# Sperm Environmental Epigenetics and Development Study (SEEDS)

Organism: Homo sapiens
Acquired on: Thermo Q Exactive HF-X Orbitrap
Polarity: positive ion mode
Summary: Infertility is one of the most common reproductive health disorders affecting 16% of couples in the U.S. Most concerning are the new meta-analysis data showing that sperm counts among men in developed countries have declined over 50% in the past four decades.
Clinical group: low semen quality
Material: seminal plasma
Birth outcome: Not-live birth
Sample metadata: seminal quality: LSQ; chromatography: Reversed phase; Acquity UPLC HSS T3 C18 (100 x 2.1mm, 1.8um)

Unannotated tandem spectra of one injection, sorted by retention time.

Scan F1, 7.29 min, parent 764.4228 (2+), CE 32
m/z:
110.0715,129.1024,130.0501,136.0758,147.0766,185.1649,209.0917,212.1022,213.0882,213.1597,226.1189,231.0972,241.0811,242.1513,243.1438,257.1221,258.1088,259.0930,275.1352,341.2230,342.2124,360.1414,403.2309,517.2742,572.2919,616.3397,658.3453,700.3549,715.4100,755.3973,755.9118,813.4304,828.4968,912.4984,957.5407,1187.6287
abundance:
97,100,44,24,72,94,26,32,27,59,45,42,37,25,52,51,42,27,35,35,24,34,51,90,23,94,24,27,57,26,33,34,28,38,29,27

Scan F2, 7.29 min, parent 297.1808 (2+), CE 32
m/z:
73.0467,81.0696,84.0808,95.0854,129.1020,147.1138,148.5651,157.0779,209.0915,261.1472,265.0197,267.0000,279.1685,281.0512,283.0307,285.0459,287.1717,288.1751,299.0616,300.0595
abundance:
3,2,11,3,5,3,4,11,6,4,7,3,3,21,18,3,5,3,100,6

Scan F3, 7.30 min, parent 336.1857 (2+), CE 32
m/z:
91.0544,93.0696,110.0714,119.0493,136.0758,137.0784,156.0770,157.0785,159.1176,161.0972,169.1001,183.1166,201.1281,205.1225,281.1367,283.1375,288.1508,299.2008,301.1302,304.1767,309.1709,309.6722,313.1833,317.2100,318.1750,318.6770,319.1399,320.1424,327.1815,426.2746,444.2863,445.2833,462.2941,463.2991,472.2818,490.2885
abundance:
6,3,47,9,100,5,65,3,7,3,3,3,5,3,3,3,5,9,10,8,13,5,11,6,21,8,27,4,4,4,15,4,11,3,7,8

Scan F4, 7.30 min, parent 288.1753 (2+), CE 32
m/z:
55.0551,67.0547,70.0294,79.0555,81.0703,84.0809,95.0855,99.0440,110.0717,129.1033,130.0876,136.0753,138.7336,148.5667,156.0769,157.0781,195.1165,199.1361,209.0927,227.1037,234.6626,244.1335,254.6095,256.6585,263.6148,271.1732,272.6216,279.1705,279.6750,288.1731,314.2079,371.1596,411.2224,429.2404,447.2492,454.1642
abundance:
8,9,7,6,16,100,7,10,14,19,10,12,6,20,27,30,6,7,15,7,8,7,15,8,11,6,17,50,18,82,9,6,7,7,11,10

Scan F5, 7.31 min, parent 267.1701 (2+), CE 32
m/z:
55.0548,69.0700,70.0652,79.0538,81.0701,91.0542,93.0703,110.0711,112.0864,114.1029,120.0810,123.0922,129.0925,131.0880,145.0864,152.0945,156.0792,171.1219,179.1198,180.1268,200.1221,201.1305,221.1057,227.1658,227.6639,228.1501,235.1623,236.1706,236.6716,240.1526,249.1087,249.1605,249.6600,258.1653,258.6667,260.1996
abundance:
3,4,4,3,3,3,2,3,3,10,100,4,3,2,4,3,4,3,2,12,3,2,2,15,3,2,2,21,5,3,5,64,13,40,10,3

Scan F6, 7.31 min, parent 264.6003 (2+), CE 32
m/z:
55.0547,93.0701,116.0699,117.0742,120.0821,121.0844,181.9806,190.5473,191.5558,199.5504,200.5560,202.9854,204.5429,205.5697,209.5529,213.5497,214.5748,217.5886,218.5592,219.0631,225.5675,226.5927,227.5641,228.0649,230.5774,231.0784,235.5984,239.5824,239.6374,240.0845,248.5876,249.0909,406.1021,407.1013,424.1088,425.1129
abundance:
20,5,8,4,3,4,3,8,3,8,4,3,3,8,10,6,6,4,29,4,3,11,17,4,20,5,5,100,4,19,33,9,24,3,21,4

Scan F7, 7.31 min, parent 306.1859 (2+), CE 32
m/z:
81.0698,83.0854,84.0808,93.0705,109.0650,111.0803,127.0762,127.0989,128.1068,129.1028,130.0860,138.0910,147.1124,156.5998,159.1168,169.1014,180.1008,186.1180,187.1119,197.1287,198.1140,205.1225,205.1672,206.1251,209.0910,219.8701,223.1333,239.5813,244.1292,248.5885,261.1559,276.5685,312.1910,354.1994,371.2288,372.2342
abundance:
6,4,13,3,6,5,6,4,5,14,6,21,6,5,4,22,4,8,26,4,5,100,4,11,6,4,4,4,6,5,12,3,7,6,39,5

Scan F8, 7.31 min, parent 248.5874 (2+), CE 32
m/z:
55.0548,56.7762,60.0450,84.0808,100.2820,120.0821,130.0506,159.0663,190.5480,191.0665,199.5517,202.1093,205.5740,208.8810,209.5552,214.5760,218.5589,226.5942,227.4464,227.5665,230.5790,234.9563,239.5827,240.0847,248.5890,279.5427,289.6121,406.1046,409.2669,424.1091
abundance:
15,7,9,8,5,9,5,7,7,6,11,8,7,8,8,8,19,11,7,7,19,8,100,22,33,5,6,13,8,16

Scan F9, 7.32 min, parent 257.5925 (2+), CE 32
m/z:
55.0544,72.0811,79.2659,84.0804,84.9595,104.1067,162.8995,182.9075,183.9073,198.9005,214.5734,216.3791,216.9152,218.5578,224.9193,226.1518,239.5826,242.9296,243.0161,243.9322,248.1439,248.5869,249.1585,260.9422,302.7916,306.9479,406.1074
abundance:
12,8,7,22,17,27,11,9,7,9,7,8,15,13,22,15,35,100,17,13,20,17,45,8,8,9,9

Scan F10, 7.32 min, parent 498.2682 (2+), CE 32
m/z:
70.0653,72.0811,84.0445,84.0808,86.0966,95.0606,102.0552,110.0715,112.0872,129.1026,130.0497,143.1189,148.0602,241.0815,317.2145,360.2206,360.7257,369.2249,369.7278,410.7468,418.2656,424.7406,425.2394,433.2124,433.7464,434.2487,436.2694,462.3037,480.3163,489.2639,489.7595,498.2734,517.3295,535.3383,536.3443,562.3463
abundance:
4,3,10,3,5,2,7,6,2,3,5,2,3,2,1,7,2,6,1,2,1,6,3,2,16,6,2,2,16,8,3,100,5,7,1,2

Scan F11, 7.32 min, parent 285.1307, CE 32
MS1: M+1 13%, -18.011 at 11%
m/z:
72.0804,110.0711,261.2782,285.1306
abundance:
2,2,1,100

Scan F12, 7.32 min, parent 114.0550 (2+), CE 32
m/z:
55.0182,62.7488,68.0497,69.0699,71.0322,71.0495,72.0446,74.9341,79.0545,82.0288,86.0597,86.0712,86.0963,86.4327,96.0441,96.0808,97.0131,97.0638,115.8869,216.6535
abundance:
18,9,55,34,10,9,11,8,45,100,34,78,11,9,20,34,10,15,9,10

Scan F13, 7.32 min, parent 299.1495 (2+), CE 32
m/z:
55.0548,61.9933,81.0695,83.0608,84.0446,93.0709,109.0634,110.0716,114.4593,156.0771,166.9003,195.0847,221.1028,249.1326,258.1335,258.6384,259.1423,265.0219,267.0148,267.1427,267.6526,272.1342,281.0532,281.1395,281.6405,283.0413,285.0266,290.1445,290.6506,301.0599,394.2457,461.3033,546.2101
abundance:
5,5,11,6,5,7,5,73,5,20,5,6,7,11,31,11,5,14,9,24,8,11,55,66,30,29,21,88,32,100,6,6,6

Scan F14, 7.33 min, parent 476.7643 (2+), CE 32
m/z:
84.0445,86.0965,101.0711,110.0715,129.0663,132.1020,138.0665,178.1341,197.1285,223.1556,240.0989,245.1854,251.1501,281.6409,282.1387,290.1608,290.6461,299.1599,299.6600,308.1666,337.1537,346.1605,354.6741,355.1688,365.1928,411.2195,434.2137,451.2406,452.2264,469.2487,562.2791,580.2833,597.3185,708.3430,709.3442,821.4217
abundance:
39,100,25,35,13,18,3,6,4,23,6,13,25,16,3,6,13,17,4,4,7,3,20,5,7,6,7,5,11,8,5,16,5,37,10,5

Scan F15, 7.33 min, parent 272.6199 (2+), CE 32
m/z:
55.0546,60.0810,85.0286,86.0318,110.0715,111.0807,129.0911,144.1024,156.0769,213.1124,214.1159,254.6093,258.9003,263.6131,272.6214,311.0985,329.1052,353.1411,371.1558,454.1670
abundance:
4,4,100,3,10,26,16,2,18,58,5,7,3,4,2,2,3,3,5,3

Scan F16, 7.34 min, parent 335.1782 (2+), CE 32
m/z:
55.0544,79.0540,81.0698,91.0545,93.0695,95.0858,105.0695,107.0488,107.0853,110.0714,119.0489,119.0854,131.0860,135.0806,136.0758,143.0850,145.1009,147.0436,147.1165,156.0771,159.1161,166.0603,169.1012,171.1165,189.0907,213.1264,279.1734,297.1847,301.1299,302.1195,308.1626,315.1994,317.1570,317.6685,319.1400,320.1412
abundance:
4,4,6,7,6,6,5,4,5,41,6,4,5,4,33,4,4,4,4,100,3,4,4,4,4,5,5,10,22,7,12,4,10,6,54,7

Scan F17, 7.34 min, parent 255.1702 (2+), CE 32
m/z:
55.0185,55.0548,67.0545,69.0703,72.0813,81.0705,81.1634,83.0856,84.0805,84.9594,93.0702,110.0710,111.0806,114.1027,120.2957,123.0577,129.0916,157.0187,159.2496,175.1164,215.1655,215.6002,223.0636,224.1716,225.0449,228.1595,237.0763,237.1591,237.6644,239.5816,240.9389,241.0384,246.1646,278.2115,337.2610,345.2578
abundance:
13,14,10,10,19,10,6,34,8,9,32,7,37,100,6,6,26,7,6,8,14,14,15,10,20,8,8,29,8,22,19,22,13,62,54,7

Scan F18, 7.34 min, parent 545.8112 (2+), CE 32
m/z:
84.0442,84.0808,86.0964,87.0549,110.0713,120.0810,129.1022,156.0769,166.0872,187.1093,195.0868,201.1222,212.0925,213.0976,229.1163,246.1453,315.1941,442.2678,460.2806,461.2840,471.2601,471.7513,480.2674,480.7605,489.2678,505.3096,523.2954,527.2524,528.2824,536.8010,537.2999,537.7959,545.8105,616.3318,655.3560,845.4781
abundance:
6,15,17,8,28,6,18,8,3,5,3,6,4,12,6,4,3,7,42,8,3,6,8,7,7,5,4,3,3,4,9,4,100,7,3,7

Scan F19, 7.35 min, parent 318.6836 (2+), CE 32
m/z:
81.0697,84.0447,84.0802,86.0963,102.0549,110.0715,113.8458,130.0495,131.0849,136.0756,137.0802,156.0771,156.1019,157.0795,187.1112,202.8735,218.8685,220.1234,220.8839,221.1040,228.1133,249.0979,266.1227,267.1104,273.1325,277.6863,283.1542,299.1979,300.6895,301.1294,301.1975,304.9415,309.1695,309.6924,310.1958,322.9516
abundance:
3,4,4,6,3,51,3,3,3,15,4,100,3,5,4,8,9,3,10,5,3,4,3,6,5,4,4,3,13,19,4,6,4,11,5,8

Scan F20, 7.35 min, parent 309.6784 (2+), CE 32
m/z:
70.0651,79.0535,81.0701,84.0448,84.0813,85.0647,93.0702,101.0715,110.0710,130.0500,136.0764,147.0766,156.0773,190.8722,208.8832,218.8690,221.1047,232.0979,236.1489,246.1505,249.0995,262.8931,264.1605,267.1102,277.6722,278.1699,279.1611,286.1667,286.6766,287.1855,291.6721,292.1699,300.1830,300.6803,301.1850,301.6745
abundance:
26,17,37,58,16,15,16,24,61,37,100,75,44,16,26,29,16,16,15,16,20,26,21,28,51,18,19,17,16,15,39,28,68,68,22,15

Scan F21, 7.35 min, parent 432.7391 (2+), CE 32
m/z:
70.0650,84.0445,84.0806,85.0281,85.5289,86.0964,98.4417,102.0544,110.0715,120.0813,130.0491,148.0616,165.0884,204.0983,238.6477,258.1452,269.0739,271.6895,294.6926,295.1934,303.6944,359.2123,368.2165,368.7194,370.2324,388.2441,389.2462,414.2207,415.2404,423.7351,424.2281,432.7401,549.1868
abundance:
11,15,6,3,2,3,2,11,15,3,4,3,3,3,2,3,3,5,9,3,4,20,26,5,28,63,11,6,3,14,4,100,3

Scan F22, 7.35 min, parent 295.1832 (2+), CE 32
m/z:
55.0542,84.0448,84.0807,136.9312,154.9416,172.9524,187.5852,199.6042,201.5539,208.6090,209.1110,217.6144,218.1168,226.6178,227.5679,228.9780,239.5869,240.0877,240.6630,248.5925,249.0942,249.5954,250.8940,257.5976,258.0987,258.5979,263.6678,276.6048,277.6659,285.6108,286.1112,286.1786,286.6770,295.1870,360.2568,378.2629
abundance:
4,6,6,15,12,6,3,7,5,15,5,20,4,4,4,6,18,4,4,100,23,7,3,51,15,4,9,10,5,36,10,8,6,10,7,7

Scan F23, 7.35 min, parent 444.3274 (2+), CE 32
m/z:
69.0697,72.0811,81.0699,84.0436,84.0808,95.2861,98.0963,105.0701,110.0713,112.1122,119.0856,129.1014,129.1382,133.0993,156.7937,179.7792,183.1192,201.1287,224.5043,318.2599,426.3054,426.8086,434.8174,435.3250,435.8194
abundance:
18,10,14,11,58,11,15,14,100,86,12,13,20,11,9,10,11,11,9,9,46,21,46,94,42

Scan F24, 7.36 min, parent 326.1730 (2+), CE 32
m/z:
55.0545,79.0542,81.0700,91.0543,95.0854,99.0803,105.0699,107.0491,107.0858,110.0715,119.0493,119.0854,129.0700,135.0818,136.0759,145.1034,156.0477,156.0770,157.0784,166.0598,189.0914,268.1287,268.6308,279.1744,297.1846,301.1286,302.1246,308.1604,308.6640,317.1692,317.6713,319.1390,320.1451,424.2641,452.2509,535.2560
abundance:
4,5,36,7,6,21,5,6,5,49,7,5,4,5,47,5,5,100,4,4,5,4,4,5,11,20,6,15,5,14,5,46,6,4,4,17

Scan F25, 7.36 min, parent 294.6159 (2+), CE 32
m/z:
81.0700,84.0446,84.0810,136.9311,154.9420,172.9525,187.5871,192.5479,199.5581,199.6043,201.5531,208.6094,208.8840,217.6152,218.1174,227.5702,228.9789,235.0950,236.8791,239.5874,240.0893,248.5923,248.9014,249.0940,250.8958,257.5973,258.0977,263.6672,276.6057,277.6660,285.6104,286.1116,286.1768,294.6150,360.2556,378.2629
abundance:
4,3,4,14,12,4,4,3,4,7,4,16,3,20,4,6,4,4,3,15,3,100,5,19,3,49,10,4,10,4,35,10,5,26,5,5

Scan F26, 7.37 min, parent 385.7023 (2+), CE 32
m/z:
55.0543,56.0498,58.0652,74.0601,81.0696,84.0444,93.0699,95.0855,105.0709,110.0714,119.0851,136.0765,145.1007,156.0769,237.1231,297.1849,319.1410,344.6876,349.6786,350.1768,358.6874,359.1883,367.6908,368.2004,376.6967,377.2010,402.1761,420.1870,424.2558,442.2675,470.2629,488.2782,615.3247,633.3297,634.3357,651.3396
abundance:
6,28,5,100,10,45,6,5,6,50,7,13,7,98,17,10,8,8,18,6,26,9,72,32,26,14,10,20,9,5,22,17,6,22,9,12

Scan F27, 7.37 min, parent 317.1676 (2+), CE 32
m/z:
52.5913,56.4653,81.0700,82.7190,84.0439,84.0808,85.5045,91.0542,93.0698,95.0854,99.0807,110.0716,119.0482,119.0863,136.0755,147.0758,156.0767,171.1180,221.1053,272.0918,278.5750,284.1309,299.2009,300.5859,301.1342,308.1562,309.5904,319.1387,535.2529
abundance:
6,6,31,7,9,12,7,8,12,11,11,62,10,8,63,9,100,8,7,9,9,12,9,10,14,11,16,27,9

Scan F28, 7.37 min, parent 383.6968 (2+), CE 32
m/z:
72.0809,81.0705,84.0447,102.0548,110.0714,156.0771,172.6453,191.3577,196.0243,220.8823,256.1299,284.1306,299.1988,302.8146,320.5668,338.6719,339.1703,347.6749,351.2359,374.6945,378.1407
abundance:
63,26,86,31,99,98,26,28,28,26,49,26,48,31,27,100,36,57,35,48,66

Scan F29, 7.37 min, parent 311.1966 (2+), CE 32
m/z:
81.0698,84.0813,86.0968,87.0554,99.0079,110.0719,146.9741,156.0777,161.9902,190.8745,196.1206,208.8827,218.8680,225.0443,226.6664,231.6631,232.1577,232.8728,240.6670,241.1669,254.6631,263.6685,273.6269,279.1828,279.6768,284.8842,288.1924,288.6996,296.9184,507.3490
abundance:
45,100,53,60,38,100,40,66,33,34,31,46,33,32,58,73,40,30,96,42,68,76,45,41,42,40,85,44,94,65

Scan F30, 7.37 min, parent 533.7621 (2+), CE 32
m/z:
74.8179,84.0444,84.0810,86.0964,87.0549,98.0963,101.0713,102.0554,110.0716,112.0875,120.0805,129.1024,136.0765,156.0770,185.0900,185.1649,187.1441,197.1659,201.1246,216.0241,225.1614,232.5143,249.1059,341.5036,390.1097,488.2584,490.2547,511.7657,512.2659,515.2635,528.2780,652.3265,694.8471,798.3684,799.3705,867.4429
abundance:
6,56,32,48,8,56,18,11,100,7,7,33,11,29,9,10,7,41,29,6,10,6,6,6,6,7,7,70,31,10,7,7,7,23,10,7

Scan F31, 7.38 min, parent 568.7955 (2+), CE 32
m/z:
84.0444,84.0811,86.0965,88.0390,101.0704,110.0717,120.0806,127.0869,129.1024,130.0497,136.0757,156.0778,187.1093,201.1244,213.1607,226.1573,254.1496,376.2458,392.6866,394.2588,465.2969,490.2851,502.2780,507.2995,532.2804,550.3447,551.2942,553.9336,554.2567,559.7911,560.2901,568.7943,653.7916,669.3329,784.3622,883.4291
abundance:
16,17,32,7,8,56,8,9,19,7,7,20,16,12,7,12,9,8,9,9,13,7,18,15,8,23,13,9,9,68,35,100,7,13,12,10

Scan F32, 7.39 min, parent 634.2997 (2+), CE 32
m/z:
98.0965,110.0715,113.0709,114.0550,141.0659,152.0696,156.0768,195.1128,201.1237,212.1396,213.1300,225.0974,229.1171,240.1344,241.1303,243.1083,251.1402,256.1298,284.1238,492.7398,559.7823,560.2813,582.2676,590.7877,603.3004,603.7972,612.3052,612.8032,634.3013,657.2997,756.3647,885.4100,886.4064,981.5024,984.4777,985.4767
abundance:
3,35,12,4,3,3,3,6,3,35,3,4,3,21,4,8,3,3,3,4,7,5,4,4,9,7,100,50,17,3,7,13,4,5,20,7

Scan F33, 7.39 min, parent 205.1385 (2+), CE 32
m/z:
55.0547,84.0810,84.9601,112.0758,118.0759,118.5770,127.9556,129.0006,133.0812,139.0810,139.5833,141.9353,144.9591,144.9949,145.0815,145.9666,146.0882,148.0847,149.0239,152.0885,159.0973,159.9471,163.9766,172.9855,177.9568,187.0020,187.1285,187.6302,190.9966,191.9719,196.1339,196.6355,205.1362,259.1447,262.1812,374.2334
abundance:
6,19,10,7,46,8,29,6,45,94,12,10,8,6,15,47,8,7,14,8,8,23,17,27,54,11,31,8,100,65,74,15,30,6,10,13

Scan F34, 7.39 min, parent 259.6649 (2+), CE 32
m/z:
76.0393,81.0699,84.0809,84.9599,85.0286,109.0665,147.8467,159.5955,167.5927,168.9265,179.6113,183.9118,185.9288,186.9363,196.9227,199.1465,203.9393,204.1355,208.6331,212.9481,213.9201,213.9606,218.8705,220.6340,227.6582,227.9389,229.6345,231.9722,241.6549,242.1561,244.9268,250.6596,251.1589,251.7026,302.7761,314.2110
abundance:
8,15,25,10,17,6,5,12,7,15,6,21,19,5,6,5,18,5,13,8,8,27,11,6,17,17,10,15,18,6,6,100,23,5,6,5

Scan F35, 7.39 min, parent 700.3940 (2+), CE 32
m/z:
101.0707,110.0715,120.0816,129.1024,130.0499,136.0764,140.0712,147.0765,156.0753,185.1642,186.1658,201.1237,213.0899,213.1592,226.1204,231.0978,241.0859,242.1505,243.1427,249.0986,275.1717,341.2169,372.1902,389.2108,417.0605,488.2813,585.3229,594.3253,678.3367,682.3479,691.3711,693.6852,700.3847,782.3695,1059.5632
abundance:
41,100,14,61,21,21,8,32,8,45,9,25,9,20,20,15,10,12,22,8,21,13,9,24,7,27,14,11,10,17,20,12,87,10,20

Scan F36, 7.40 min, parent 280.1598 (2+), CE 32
m/z:
55.0545,60.0557,69.0697,70.0655,72.0806,81.0698,86.0710,87.0789,97.0759,112.0868,114.1025,119.0685,131.1295,175.1196,176.6156,189.1204,217.1517,219.1279,221.0197,226.1570,226.6586,231.1509,231.6509,239.1464,240.1549,240.6574,248.1510,248.6533,249.1619,249.6597,253.1448,262.1495,262.6505,271.1548,271.6581,299.0613
abundance:
8,6,6,32,10,12,8,8,5,14,28,5,5,12,5,7,8,5,7,34,11,22,5,10,94,23,18,5,22,8,13,100,25,100,25,22

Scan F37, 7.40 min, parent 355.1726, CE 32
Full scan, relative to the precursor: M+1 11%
m/z:
110.0700,156.0764,355.1690
abundance:
6,5,100

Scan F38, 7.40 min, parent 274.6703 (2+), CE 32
m/z:
54.5330,67.0544,68.1774,81.0699,84.0810,84.9597,85.0292,85.0642,96.1927,109.0640,110.0719,121.0288,125.0546,147.1141,156.0769,167.0342,185.1179,197.0429,203.9132,220.8798,242.9312,244.6447,256.6615,259.9057,260.9010,265.6646,265.7231,266.1682,274.6690,356.2080,401.2379
abundance:
8,14,8,20,72,8,10,10,7,10,12,20,9,12,9,21,18,9,8,7,8,20,11,13,21,100,12,17,94,9,14

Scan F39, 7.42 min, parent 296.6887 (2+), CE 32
m/z:
70.0654,73.0473,84.0808,161.5978,175.1191,225.0456,231.6421,256.1611,261.1542,264.6833,265.0198,266.9997,278.6783,279.1789,281.0513,283.0307,287.6835,288.1841,296.6891,299.0616
abundance:
3,3,5,2,2,2,3,2,2,3,7,3,15,5,21,16,29,8,19,100

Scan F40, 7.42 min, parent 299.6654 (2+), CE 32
m/z:
70.8044,73.0469,81.0697,84.0440,84.0806,109.0650,110.0713,141.0912,156.0766,157.1035,210.0872,211.1328,249.0958,253.1656,265.0212,267.0053,267.6578,268.1526,281.0511,282.0572,283.0430,284.0434,285.0237,290.6601,291.1552,302.0602,416.2786,461.2982,559.8409
abundance:
7,9,15,16,29,8,100,34,25,10,10,29,9,26,10,11,12,13,84,18,46,12,27,55,14,28,13,11,9
